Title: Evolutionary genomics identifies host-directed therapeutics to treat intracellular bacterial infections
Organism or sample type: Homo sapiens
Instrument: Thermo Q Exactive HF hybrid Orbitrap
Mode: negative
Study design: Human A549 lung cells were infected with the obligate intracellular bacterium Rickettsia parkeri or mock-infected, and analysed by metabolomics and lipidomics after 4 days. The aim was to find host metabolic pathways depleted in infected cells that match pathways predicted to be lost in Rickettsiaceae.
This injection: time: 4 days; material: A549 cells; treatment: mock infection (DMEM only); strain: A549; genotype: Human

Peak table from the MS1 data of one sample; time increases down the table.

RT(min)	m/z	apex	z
2.20	247.8535	1.2e5	-
2.20	148.9701	1.0e5	-
2.20	161.9135	5.8e5	-
2.20	278.8649	2.8e5	-
2.20	146.9327	1.0e5	-
2.21	309.8601	4.2e5	-
2.21	180.0335	4.1e5	-
2.21	304.0787	4.1e5	-
2.21	241.9644	3.3e5	-
2.21	311.8571	1.7e5	-
2.21	265.0110	1.7e5	-
2.22	63.9925	6.5e5	-
2.22	62.9853	3.4e5	-
2.26	103.9200	4.2e5	-
2.26	213.8892	1.0e5	-
2.26	295.0802	4.0e5	-
2.27	90.9877	2.3e5	-
2.27	296.0722	1.8e5	-
2.27	214.8223	1.2e5	-
2.28	342.0766	1.0e5	-
2.30	114.0196	2.3e5	-
2.30	255.9897	1.4e5	-
2.30	172.0615	1.1e5	-
2.30	214.9384	1.1e5	-
2.31	87.0088	6.3e5	-
2.31	131.0349	3.5e5	-
2.31	193.8155	1.6e5	-
2.31	292.0246	1.5e5	-
2.31	201.8020	3.4e5	-
2.31	259.8161	2.4e5	-
2.31	185.8656	1.9e5	-
2.32	87.0451	2.0e5	-
2.33	191.8551	2.4e5	-
2.33	141.8679	2.7e5	-
2.35	112.9630	1.4e5	-
2.35	143.8650	1.4e5	-
2.36	255.8222	7.2e5	-
2.36	257.8192	7.1e5	-
2.36	144.0665	2.1e5	-
2.36	171.0121	8.6e5	1
